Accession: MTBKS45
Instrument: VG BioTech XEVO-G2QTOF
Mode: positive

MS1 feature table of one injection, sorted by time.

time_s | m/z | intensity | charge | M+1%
295 | 154.990 | 2.7e2 | - | -
296 | 339.106 | 3.2e2 | - | -
296 | 128.950 | 2.6e2 | - | -
296 | 110.522 | 2.8e2 | - | -
296 | 647.123 | 4.9e2 | - | -
296 | 809.324 | 3.5e2 | 1 | 51
296 | 631.136 | 2.8e2 | - | -
296 | 793.339 | 4.3e2 | 1 | 33
296 | 592.170 | 3.8e2 | - | -
296 | 352.114 | 2.7e2 | - | -
296 | 182.985 | 4.8e2 | - | -
296 | 199.986 | 2.7e2 | - | -
296 | 809.339 | 2.6e2 | - | -
297 | 335.059 | 3.7e2 | - | -
297 | 592.181 | 3.3e2 | 1 | 47
297 | 335.064 | 4.7e2 | - | -
297 | 631.145 | 4.3e2 | - | -
297 | 191.142 | 4.8e2 | - | -
298 | 236.168 | 2.7e2 | - | -
298 | 317.053 | 2.8e2 | - | -
298 | 209.155 | 4.2e2 | - | -
298 | 141.959 | 4.0e2 | - | -
298 | 199.988 | 2.7e2 | - | -
299 | 335.060 | 2.9e2 | - | -
299 | 335.066 | 3.0e2 | - | -
299 | 159.961 | 2.7e2 | - | -
299 | 141.963 | 2.6e2 | - | -
300 | 207.061 | 4.0e2 | 1 | 14
300 | 236.169 | 2.8e2 | - | -
300 | 128.951 | 4.2e2 | - | -
300 | 112.018 | 4.6e2 | - | -
300 | 141.961 | 4.2e2 | - | -
300 | 113.965 | 2.6e2 | - | -
300 | 154.991 | 3.1e2 | - | -
301 | 171.993 | 2.8e2 | - | -
301 | 171.998 | 2.8e2 | - | -
301 | 647.122 | 3.6e2 | - | -
301 | 141.957 | 3.4e2 | - | -
301 | 335.065 | 2.6e2 | - | -
301 | 113.962 | 2.8e2 | - | -
301 | 158.003 | 3.6e2 | - | -
301 | 141.961 | 4.0e2 | - | -
302 | 154.990 | 3.0e2 | - | -
302 | 209.155 | 3.7e2 | - | -
302 | 199.990 | 3.1e2 | - | -
303 | 439.199 | 6.1e2 | 1 | 38
303 | 207.161 | 6.5e2 | - | -
303 | 192.147 | 3.0e2 | - | -
303 | 245.117 | 3.1e2 | - | -
303 | 647.128 | 2.8e2 | - | -
303 | 182.985 | 3.9e2 | - | -
303 | 335.062 | 2.8e2 | - | -
304 | 159.967 | 3.3e2 | - | -
304 | 457.213 | 4.2e2 | - | -
304 | 169.977 | 3.4e2 | - | -
304 | 128.951 | 4.2e2 | - | -
304 | 133.101 | 3.4e2 | - | -
304 | 141.957 | 4.3e2 | - | -
304 | 647.125 | 3.3e2 | - | -
306 | 141.957 | 3.6e2 | - | -
306 | 130.008 | 3.4e2 | - | -
306 | 154.991 | 4.6e2 | - | -
306 | 207.141 | 3.6e2 | - | -
306 | 130.968 | 5.8e2 | - | -
306 | 619.284 | 5.1e2 | - | -
306 | 182.988 | 3.2e2 | - | -
306 | 620.265 | 2.7e2 | - | -
307 | 573.263 | 3.3e2 | - | -
307 | 171.993 | 2.7e2 | - | -
307 | 635.276 | 6.6e2 | 1 | 41
307 | 619.275 | 6.3e2 | - | -
307 | 192.051 | 4.5e2 | - | -
307 | 192.055 | 3.5e2 | - | -
308 | 574.277 | 2.8e2 | - | -
309 | 635.269 | 2.8e2 | - | -
309 | 169.977 | 3.4e2 | - | -
309 | 207.065 | 3.6e2 | - | -
309 | 154.992 | 2.7e2 | - | -
309 | 355.117 | 5.5e2 | - | -
309 | 325.110 | 6.5e2 | - | -
310 | 199.988 | 4.1e2 | - | -
310 | 182.984 | 3.6e2 | - | -
310 | 113.963 | 3.3e2 | - | -
310 | 279.094 | 2.7e2 | - | -
310 | 171.150 | 6.4e2 | - | -
310 | 325.105 | 6.5e2 | - | -
310 | 171.994 | 2.8e2 | - | -
311 | 337.106 | 3.5e2 | - | -
311 | 369.117 | 4.1e2 | - | -
311 | 141.958 | 4.7e2 | - | -
312 | 154.991 | 3.3e2 | - | -
312 | 112.018 | 6.0e2 | - | -
312 | 205.123 | 3.1e2 | - | -
312 | 113.963 | 3.9e2 | - | -
313 | 191.147 | 3.0e2 | - | -
313 | 647.126 | 3.2e2 | - | -
313 | 191.143 | 5.4e2 | - | -
313 | 171.992 | 3.4e2 | - | -
313 | 182.986 | 4.5e2 | - | -
314 | 171.147 | 2.9e2 | - | -
314 | 158.002 | 4.4e2 | - | -
314 | 171.151 | 3.9e2 | - | -
314 | 141.958 | 3.2e2 | - | -
315 | 154.988 | 3.5e2 | - | -
315 | 169.976 | 2.9e2 | - | -
315 | 182.986 | 3.8e2 | - | -
315 | 156.965 | 2.6e2 | - | -
316 | 199.991 | 2.7e2 | - | -
316 | 336.105 | 4.8e2 | - | -
316 | 141.958 | 4.0e2 | - | -
316 | 171.995 | 3.0e2 | - | -
317 | 158.004 | 3.3e2 | - | -
317 | 171.149 | 3.2e2 | - | -
317 | 141.962 | 2.9e2 | - | -
317 | 113.965 | 2.7e2 | - | -
317 | 543.210 | 3.0e2 | - | -
317 | 171.991 | 2.7e2 | - | -
318 | 199.988 | 3.3e2 | - | -
318 | 503.317 | 3.2e2 | - | -
318 | 158.006 | 2.7e2 | - | -
318 | 138.128 | 3.1e2 | - | -
318 | 202.124 | 3.6e2 | - | -
319 | 398.171 | 2.9e2 | - | -
319 | 113.965 | 3.4e2 | - | -
319 | 171.991 | 3.2e2 | - | -
319 | 171.150 | 3.3e2 | - | -
320 | 154.991 | 3.5e2 | - | -
320 | 159.965 | 3.2e2 | - | -
320 | 158.004 | 4.2e2 | - | -
320 | 128.950 | 4.1e2 | - | -
320 | 141.957 | 4.3e2 | - | -
320 | 169.978 | 3.6e2 | - | -
320 | 128.954 | 3.6e2 | - | -
321 | 113.962 | 2.8e2 | - | -
321 | 543.206 | 3.5e2 | - | -
321 | 191.142 | 3.3e2 | - | -
322 | 207.066 | 2.8e2 | - | -
323 | 159.967 | 2.8e2 | - | -
323 | 154.994 | 3.0e2 | - | -
323 | 171.993 | 3.1e2 | - | -
323 | 171.147 | 2.9e2 | - | -
324 | 184.985 | 2.6e2 | - | -
325 | 323.258 | 2.7e2 | - | -
325 | 503.325 | 3.3e2 | - | -
325 | 335.064 | 3.0e2 | - | -
325 | 544.210 | 3.7e2 | - | -
325 | 169.980 | 3.3e2 | - | -
325 | 184.986 | 2.9e2 | - | -
325 | 112.018 | 5.7e2 | - | -
325 | 209.153 | 2.9e2 | - | -
325 | 156.968 | 2.8e2 | - | -
326 | 128.950 | 3.4e2 | - | -
326 | 171.994 | 2.8e2 | - | -
326 | 113.963 | 3.4e2 | - | -
326 | 159.965 | 2.8e2 | - | -
327 | 171.148 | 2.7e2 | - | -
327 | 154.991 | 4.0e2 | - | -
327 | 163.111 | 3.0e2 | - | -
327 | 189.092 | 2.8e2 | - | -
328 | 159.964 | 3.3e2 | - | -
328 | 128.952 | 3.2e2 | - | -
328 | 209.157 | 3.2e2 | - | -
328 | 154.989 | 3.4e2 | - | -
328 | 597.119 | 3.8e2 | - | -
328 | 507.195 | 2.7e2 | - | -
328 | 158.002 | 3.8e2 | - | -
328 | 133.100 | 3.6e2 | - | -
329 | 597.124 | 4.4e2 | - | -
329 | 137.095 | 2.6e2 | - | -
329 | 182.985 | 4.4e2 | - | -
329 | 171.147 | 3.2e2 | - | -
329 | 209.152 | 2.7e2 | - | -
329 | 171.152 | 2.9e2 | - | -
329 | 421.186 | 6.3e2 | - | -
329 | 560.237 | 3.3e2 | - | -
329 | 507.185 | 3.8e2 | - | -
329 | 161.095 | 2.9e2 | - | -
329 | 596.121 | 5.2e2 | - | -
329 | 171.994 | 2.8e2 | - | -
330 | 581.172 | 3.3e2 | - | -
330 | 279.096 | 2.7e2 | - | -
330 | 526.195 | 4.5e2 | - | -
330 | 154.991 | 3.0e2 | - | -
330 | 159.968 | 2.8e2 | - | -
331 | 169.977 | 3.4e2 | - | -
331 | 113.967 | 3.0e2 | - | -
331 | 199.992 | 3.2e2 | - | -
332 | 169.980 | 3.3e2 | - | -
332 | 141.959 | 3.7e2 | - | -
333 | 171.993 | 3.8e2 | - | -
333 | 128.951 | 3.6e2 | - | -
333 | 199.988 | 4.3e2 | - | -
333 | 560.211 | 3.1e2 | - | -
334 | 225.149 | 3.6e2 | - | -
334 | 110.520 | 3.0e2 | - | -
334 | 199.987 | 3.2e2 | - | -
334 | 207.140 | 3.7e2 | - | -
335 | 154.990 | 3.6e2 | - | -
335 | 559.212 | 3.4e2 | - | -
335 | 559.192 | 2.7e2 | - | -
335 | 171.995 | 4.1e2 | - | -
335 | 559.201 | 3.2e2 | - | -
336 | 171.148 | 4.1e2 | - | -
336 | 169.977 | 3.4e2 | - | -
336 | 137.989 | 2.8e2 | - | -
336 | 184.989 | 2.7e2 | - | -
337 | 171.991 | 3.0e2 | - | -
338 | 113.964 | 2.9e2 | - | -
338 | 182.987 | 3.5e2 | - | -
338 | 182.984 | 5.2e2 | - | -
339 | 171.150 | 2.6e2 | - | -
339 | 110.521 | 3.0e2 | - | -
339 | 111.520 | 2.9e2 | - | -
340 | 191.144 | 4.6e2 | - | -
340 | 128.950 | 4.2e2 | - | -
340 | 171.151 | 2.7e2 | - | -
340 | 179.106 | 2.9e2 | - | -
340 | 184.985 | 3.8e2 | - | -
341 | 110.521 | 2.7e2 | - | -
341 | 182.986 | 5.3e2 | - | -
341 | 199.985 | 2.7e2 | - | -
341 | 663.267 | 3.8e2 | - | -
342 | 647.270 | 2.8e2 | - | -
342 | 154.991 | 4.1e2 | - | -
342 | 113.964 | 3.4e2 | - | -
342 | 176.969 | 2.8e2 | - | -
342 | 137.988 | 2.7e2 | - | -
343 | 154.993 | 3.6e2 | - | -
343 | 141.958 | 4.7e2 | - | -
343 | 158.003 | 4.9e2 | - | -
344 | 113.964 | 3.5e2 | - | -
344 | 176.971 | 2.8e2 | - | -
344 | 169.976 | 3.5e2 | - | -
346 | 157.999 | 3.3e2 | - | -
346 | 111.519 | 2.7e2 | - | -
346 | 182.984 | 4.7e2 | - | -
346 | 141.959 | 4.2e2 | - | -
346 | 111.522 | 3.0e2 | - | -
347 | 158.005 | 5.2e2 | - | -
347 | 184.985 | 2.9e2 | - | -
347 | 279.096 | 2.9e2 | - | -
347 | 137.987 | 3.3e2 | - | -
347 | 171.993 | 3.6e2 | - | -
347 | 199.989 | 4.0e2 | - | -
347 | 171.149 | 4.5e2 | - | -
348 | 113.963 | 2.7e2 | - | -
350 | 141.959 | 4.3e2 | - | -
350 | 171.148 | 3.1e2 | - | -
351 | 128.951 | 5.2e2 | - | -
351 | 169.978 | 2.8e2 | - | -
351 | 154.993 | 4.2e2 | - | -
352 | 154.990 | 3.4e2 | - | -
353 | 156.967 | 2.6e2 | - | -
353 | 137.988 | 3.0e2 | - | -
354 | 171.993 | 3.5e2 | - | -
355 | 207.066 | 4.5e2 | - | -
355 | 184.987 | 3.8e2 | - | -
356 | 176.972 | 2.8e2 | - | -
356 | 137.987 | 2.9e2 | - | -
356 | 113.963 | 4.1e2 | - | -
356 | 171.994 | 3.9e2 | - | -
356 | 182.986 | 5.3e2 | - | -
356 | 141.960 | 4.7e2 | - | -
357 | 169.976 | 2.9e2 | - | -
357 | 199.989 | 3.9e2 | - | -
357 | 154.991 | 5.0e2 | - | -
358 | 199.985 | 5.0e2 | - | -
358 | 156.964 | 2.8e2 | - | -
358 | 184.988 | 3.3e2 | - | -
358 | 199.988 | 4.2e2 | - | -
359 | 156.968 | 2.9e2 | - | -
359 | 154.995 | 2.9e2 | - | -
360 | 169.977 | 3.6e2 | - | -
360 | 159.965 | 3.0e2 | - | -
360 | 199.992 | 2.8e2 | - | -
360 | 113.963 | 3.0e2 | - | -
360 | 184.986 | 3.8e2 | - | -
360 | 171.992 | 4.4e2 | - | -
361 | 171.151 | 2.8e2 | - | -
361 | 199.990 | 3.5e2 | - | -
361 | 154.989 | 4.4e2 | - | -
361 | 159.967 | 3.5e2 | - | -
361 | 199.985 | 2.7e2 | - | -
361 | 159.963 | 2.6e2 | - | -
362 | 156.967 | 3.0e2 | - | -
363 | 171.994 | 3.2e2 | - | -
363 | 199.985 | 4.2e2 | - | -
364 | 141.959 | 5.6e2 | - | -
364 | 169.977 | 3.2e2 | - | -
364 | 171.995 | 3.1e2 | - | -
365 | 171.148 | 3.1e2 | - | -
365 | 154.991 | 4.2e2 | - | -
366 | 219.177 | 3.0e2 | 1 | 22
366 | 111.520 | 3.0e2 | - | -
366 | 128.951 | 3.2e2 | - | -
367 | 184.985 | 2.7e2 | - | -
367 | 169.978 | 3.6e2 | - | -
367 | 141.957 | 3.2e2 | - | -
367 | 159.963 | 2.9e2 | - | -
369 | 199.988 | 4.7e2 | - | -
369 | 171.994 | 4.4e2 | - | -
369 | 113.963 | 3.1e2 | - | -
369 | 186.985 | 2.7e2 | - | -
369 | 182.985 | 5.6e2 | - | -
370 | 156.967 | 3.2e2 | - | -
370 | 184.992 | 2.6e2 | - | -
370 | 171.992 | 4.7e2 | - | -
370 | 159.967 | 3.0e2 | - | -
370 | 111.522 | 2.6e2 | - | -
370 | 110.522 | 3.6e2 | - | -
371 | 137.991 | 2.8e2 | - | -
371 | 128.951 | 4.1e2 | - | -
371 | 158.003 | 4.6e2 | - | -
371 | 223.988 | 2.6e2 | - | -
372 | 184.171 | 3.0e2 | - | -
372 | 199.991 | 3.3e2 | - | -
372 | 171.148 | 2.7e2 | - | -
372 | 163.039 | 4.6e2 | - | -
372 | 154.990 | 4.5e2 | - | -
373 | 111.521 | 2.8e2 | - | -
373 | 141.960 | 5.8e2 | - | -
373 | 156.967 | 3.3e2 | - | -
373 | 113.964 | 3.0e2 | - | -
374 | 154.992 | 3.1e2 | - | -
374 | 154.989 | 3.3e2 | - | -
374 | 159.966 | 2.8e2 | - | -
375 | 110.520 | 2.6e2 | - | -
375 | 171.991 | 3.6e2 | - | -
375 | 137.988 | 2.9e2 | - | -
375 | 141.961 | 4.2e2 | - | -
375 | 171.995 | 3.3e2 | - | -
376 | 137.987 | 3.4e2 | - | -
376 | 141.959 | 5.9e2 | - | -
376 | 182.986 | 6.4e2 | - | -
376 | 226.181 | 4.0e2 | - | -
376 | 199.992 | 3.1e2 | - | -
376 | 171.150 | 2.8e2 | - | -
376 | 137.990 | 2.8e2 | - | -
377 | 154.989 | 2.8e2 | - | -
377 | 169.978 | 3.5e2 | - | -
378 | 111.521 | 3.5e2 | - | -
379 | 171.992 | 3.9e2 | - | -
379 | 156.968 | 3.1e2 | - | -
379 | 171.148 | 3.4e2 | - | -
379 | 137.988 | 2.8e2 | - | -
379 | 130.007 | 2.7e2 | - | -
380 | 184.987 | 3.6e2 | - | -
380 | 110.520 | 2.7e2 | - | -
380 | 169.978 | 3.4e2 | - | -
380 | 154.991 | 4.4e2 | - | -
381 | 141.961 | 3.2e2 | - | -
382 | 171.991 | 3.9e2 | - | -
382 | 169.980 | 2.8e2 | - | -
383 | 111.520 | 2.7e2 | - | -
383 | 182.985 | 5.6e2 | - | -
383 | 199.988 | 4.5e2 | - | -
383 | 128.950 | 4.4e2 | - | -
383 | 158.002 | 4.3e2 | - | -
383 | 171.994 | 3.5e2 | - | -
384 | 199.990 | 4.0e2 | - | -
385 | 113.018 | 2.7e2 | - | -
385 | 128.950 | 4.2e2 | - | -
386 | 184.989 | 4.1e2 | - | -
386 | 182.985 | 5.2e2 | - | -
386 | 130.009 | 3.2e2 | - | -
387 | 171.149 | 2.8e2 | - | -
387 | 184.986 | 4.2e2 | - | -
387 | 199.992 | 2.7e2 | - | -
388 | 171.993 | 4.5e2 | - | -
388 | 158.004 | 3.7e2 | - | -
389 | 154.989 | 3.7e2 | - | -
389 | 169.976 | 3.4e2 | - | -
390 | 199.987 | 3.9e2 | - | -
390 | 110.521 | 3.0e2 | - | -
390 | 156.966 | 3.2e2 | - | -
391 | 111.521 | 3.1e2 | - | -
391 | 159.962 | 2.8e2 | - | -
392 | 199.989 | 3.0e2 | - | -
393 | 171.994 | 3.9e2 | - | -
393 | 159.966 | 3.6e2 | - | -
393 | 113.017 | 2.6e2 | - | -
393 | 169.979 | 3.3e2 | - | -
393 | 154.993 | 3.1e2 | - | -
394 | 154.989 | 3.1e2 | - | -
394 | 184.984 | 3.9e2 | - | -
394 | 169.977 | 4.5e2 | - | -
395 | 199.989 | 4.6e2 | - | -
395 | 176.970 | 2.7e2 | - | -
395 | 154.993 | 4.2e2 | - | -
395 | 128.951 | 4.4e2 | - | -
395 | 158.001 | 3.1e2 | - | -
396 | 159.968 | 3.7e2 | - | -
396 | 128.950 | 4.4e2 | 1 | 15
396 | 171.150 | 3.2e2 | - | -
397 | 199.986 | 3.8e2 | - | -
397 | 158.004 | 3.7e2 | - | -
397 | 156.966 | 2.8e2 | - | -
397 | 199.992 | 4.5e2 | - | -
397 | 110.522 | 3.0e2 | - | -
397 | 111.521 | 2.9e2 | - | -
